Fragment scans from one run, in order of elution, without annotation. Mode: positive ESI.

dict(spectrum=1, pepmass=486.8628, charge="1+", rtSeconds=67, ms2=[
    (214.918,999),
    (220.935,236),
    (198.941,222),
    (122.924,188),
    (232.928,87),
    (282.905,77),
    (216.951,64),
    (467.393,52),
    (473.535,51),
    (297.895,46),
    (290.852,45),
    (337.186,44),
    (90.977,43),
    (182.223,43)
])

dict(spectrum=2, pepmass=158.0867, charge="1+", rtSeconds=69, ms2=[
    (56.965,999),
    (96.972,529),
    (112.967,410),
    (111.968,334),
    (112.006,324),
    (158.085,292),
    (90.976,270),
    (98.975,243),
    (97.991,222),
    (96.961,202),
    (99.935,197),
    (140.962,197),
    (84.960,179),
    (128.950,165)
])

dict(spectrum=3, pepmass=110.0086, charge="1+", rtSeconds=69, ms2=[
    (56.965,999),
    (70.013,944),
    (61.007,659),
    (79.018,396),
    (68.982,114),
    (82.014,44),
    (72.937,40)
])

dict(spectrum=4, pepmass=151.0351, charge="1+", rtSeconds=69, ms2=[
    (110.009,999),
    (82.014,517),
    (68.982,305),
    (128.019,198),
    (111.009,128),
    (114.988,123),
    (86.993,101),
    (83.014,60),
    (66.019,57),
    (100.024,51),
    (132.998,34),
    (69.983,33)
])

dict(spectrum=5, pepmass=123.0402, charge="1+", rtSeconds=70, ms2=[
    (70.013,999),
    (61.007,820),
    (56.965,421),
    (68.982,346),
    (79.018,338),
    (82.014,319),
    (86.993,221),
    (69.983,49),
    (100.024,41),
    (83.014,36),
    (77.020,32)
])

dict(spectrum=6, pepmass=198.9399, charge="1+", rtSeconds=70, ms2=[
    (112.006,999),
    (128.950,548),
    (69.070,529),
    (96.961,477),
    (111.009,429),
    (98.975,287),
    (84.960,277),
    (130.016,271),
    (111.117,245),
    (157.083,234),
    (95.060,228),
    (110.009,165),
    (117.935,163),
    (126.025,152)
])

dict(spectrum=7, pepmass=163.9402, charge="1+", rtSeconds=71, ms2=[
    (82.014,999),
    (100.024,241),
    (84.960,116),
    (145.034,77),
    (83.014,53),
    (132.081,37),
    (114.040,31)
])

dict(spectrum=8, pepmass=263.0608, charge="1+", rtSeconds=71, ms2=[
    (263.064,999),
    (127.086,649),
    (235.067,364),
    (198.940,286),
    (216.951,245),
    (84.959,219),
    (217.005,128),
    (202.933,123),
    (191.034,110),
    (220.942,97),
    (150.055,88),
    (219.076,82),
    (176.071,78),
    (143.019,75)
])

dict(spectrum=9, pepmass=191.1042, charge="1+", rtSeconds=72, ms2=[
    (110.009,999),
    (128.019,251),
    (84.960,179),
    (82.014,120),
    (59.049,37),
    (68.982,35)
])

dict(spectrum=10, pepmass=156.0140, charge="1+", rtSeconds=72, ms2=[
    (110.008,999),
    (56.965,903),
    (113.963,902),
    (82.014,488),
    (72.937,475),
    (58.065,309),
    (128.019,308),
    (97.991,210),
    (115.964,194),
    (110.071,194),
    (68.982,190),
    (97.001,133),
    (86.993,132),
    (100.024,100)
])

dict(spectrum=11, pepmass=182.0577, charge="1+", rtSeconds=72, ms2=[
    (182.058,999),
    (113.964,955),
    (141.958,348),
    (97.969,289),
    (72.937,118),
    (164.970,72),
    (127.979,62),
    (145.930,60),
    (96.972,60),
    (140.961,51),
    (56.942,48),
    (163.940,47),
    (112.967,46),
    (111.968,34)
])

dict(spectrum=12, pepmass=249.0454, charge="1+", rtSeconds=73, ms2=[
    (161.096,999),
    (129.003,560),
    (249.045,484),
    (143.019,406),
    (118.077,269),
    (189.024,209),
    (221.050,106),
    (155.018,82),
    (160.125,73),
    (98.975,69),
    (185.029,66),
    (176.120,59),
    (84.960,59),
    (147.014,54)
])

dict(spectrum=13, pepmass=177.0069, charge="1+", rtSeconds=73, ms2=[
    (149.023,999),
    (131.001,506),
    (96.961,361),
    (128.951,341),
    (117.935,176),
    (113.964,169),
    (112.006,132),
    (114.971,122),
    (135.945,122),
    (98.975,84),
    (141.958,83),
    (81.033,82),
    (55.935,81),
    (112.991,73)
])

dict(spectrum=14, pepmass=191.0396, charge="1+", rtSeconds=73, ms2=[
    (110.009,999),
    (84.960,780),
    (108.897,449),
    (111.136,385),
    (191.040,348),
    (128.019,284),
    (59.049,209),
    (82.014,148),
    (163.045,132),
    (125.986,85),
    (105.963,78),
    (82.000,53),
    (161.043,46),
    (130.987,44)
])

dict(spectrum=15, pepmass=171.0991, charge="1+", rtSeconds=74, ms2=[
    (112.006,999),
    (84.960,408),
    (171.099,330),
    (119.018,323),
    (111.009,300),
    (130.016,251),
    (110.860,250),
    (88.952,213),
    (128.023,199),
    (130.966,184),
    (84.011,154),
    (110.869,132),
    (131.019,130),
    (110.013,127)
])

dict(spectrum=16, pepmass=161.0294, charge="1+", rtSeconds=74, ms2=[
    (84.960,999),
    (113.964,316),
    (161.029,237),
    (133.034,237),
    (125.986,107),
    (97.969,71),
    (115.024,69),
    (133.064,52),
    (72.937,51)
])

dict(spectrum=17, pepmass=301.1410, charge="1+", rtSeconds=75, ms2=[
    (166.084,999),
    (144.102,255),
    (301.139,221),
    (167.087,144),
    (85.028,50),
    (168.961,35),
    (287.916,35)
])

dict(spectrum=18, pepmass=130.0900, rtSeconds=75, ms2=[
    (84.081,999),
    (130.086,456),
    (85.084,55),
    (87.953,54),
    (79.077,45),
    (81.875,35)
])

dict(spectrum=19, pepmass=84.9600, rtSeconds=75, ms2=[
    (56.965,999),
    (84.960,524),
    (56.050,159),
    (82.014,79),
    (76.026,71),
    (67.021,63),
    (67.054,55),
    (57.033,51),
    (62.024,40),
    (70.980,35),
    (54.064,35),
    (55.018,32)
])

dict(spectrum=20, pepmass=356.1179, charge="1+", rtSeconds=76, ms2=[
    (162.076,999),
    (161.096,262),
    (249.184,228),
    (161.029,152),
    (72.044,141),
    (144.065,137),
    (177.091,120),
    (60.045,104),
    (84.044,94),
    (85.028,85),
    (176.120,82),
    (126.055,61),
    (191.023,51),
    (158.996,51)
])

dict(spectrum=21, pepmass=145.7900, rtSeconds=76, ms2=[
    (100.075,999),
    (110.008,910),
    (82.065,627),
    (128.070,394),
    (82.014,269),
    (128.019,179),
    (68.982,159),
    (87.044,86),
    (86.993,70),
    (55.054,51),
    (100.024,34),
    (66.019,31),
    (111.010,30)
])

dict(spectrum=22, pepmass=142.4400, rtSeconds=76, ms2=[
    (84.011,999),
    (83.014,798),
    (113.963,713),
    (82.014,341),
    (97.101,331),
    (97.969,295),
    (101.008,286),
    (55.054,273),
    (124.024,270),
    (81.010,238),
    (56.942,232),
    (102.023,206),
    (83.085,201),
    (90.015,177)
])

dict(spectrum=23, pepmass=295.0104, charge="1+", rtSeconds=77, ms2=[
    (157.049,999),
    (69.034,445),
    (85.028,393),
    (97.028,336),
    (190.058,327),
    (175.045,303),
    (276.895,300),
    (169.966,281),
    (115.039,272),
    (267.017,233),
    (81.033,218),
    (277.077,217),
    (87.044,216),
    (129.019,177)
])

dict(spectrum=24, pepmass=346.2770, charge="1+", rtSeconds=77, ms2=[
    (75.026,999),
    (286.219,622),
    (304.230,301),
    (117.073,146),
    (93.036,88),
    (287.222,72),
    (166.084,58)
])

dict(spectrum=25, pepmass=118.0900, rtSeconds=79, ms2=[
    (72.081,999),
    (82.014,553),
    (58.065,334),
    (71.068,266),
    (91.054,252),
    (70.065,145),
    (75.026,142),
    (59.073,140),
    (100.112,123),
    (100.024,115),
    (83.014,71),
    (73.084,45),
    (55.054,42),
    (59.049,41)
])

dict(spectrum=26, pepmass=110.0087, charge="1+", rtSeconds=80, ms2=[
    (70.013,999),
    (56.965,844),
    (81.034,740),
    (61.007,697),
    (79.018,531),
    (72.937,276),
    (88.004,270),
    (77.999,150),
    (87.004,141),
    (78.999,106),
    (67.054,102),
    (104.030,87),
    (53.039,85),
    (103.007,84)
])

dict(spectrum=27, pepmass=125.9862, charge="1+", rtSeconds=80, ms2=[
    (84.959,999),
    (81.033,838),
    (81.070,388),
    (69.033,358),
    (109.028,192),
    (97.028,189),
    (89.940,138),
    (122.028,131),
    (109.101,125),
    (108.044,123),
    (79.054,116),
    (90.015,113),
    (56.965,110),
    (74.002,108)
])

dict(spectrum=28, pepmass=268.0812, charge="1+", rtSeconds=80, ms2=[
    (136.062,999),
    (177.007,289),
    (131.002,269),
    (195.102,254),
    (177.091,216),
    (133.032,188),
    (81.033,149),
    (230.178,115),
    (162.035,114),
    (211.118,106),
    (69.033,105),
    (166.077,99),
    (67.041,53)
])

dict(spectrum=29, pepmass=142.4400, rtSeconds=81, ms2=[
    (113.964,999),
    (97.101,615),
    (55.055,440),
    (84.011,402),
    (83.085,329),
    (83.014,281),
    (97.969,244),
    (56.943,240),
    (125.096,236),
    (69.070,232),
    (107.085,232),
    (72.937,228),
    (97.065,219),
    (60.044,215)
])

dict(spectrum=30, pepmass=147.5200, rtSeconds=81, ms2=[
    (84.044,999),
    (130.050,391),
    (102.055,221),
    (101.079,176),
    (112.006,168),
    (128.951,166),
    (69.034,130),
    (88.039,122),
    (85.028,111),
    (83.068,93),
    (96.961,92),
    (96.015,88),
    (130.008,85),
    (111.009,85)
])

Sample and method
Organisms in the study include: Bacteria, Fungi
Instrument: Q Exactive Plus
Extract: 50% methanol soak
Material: wood shavings extract
Method: reverse phase LC-MS/MS, Q Exactive Plus
Study: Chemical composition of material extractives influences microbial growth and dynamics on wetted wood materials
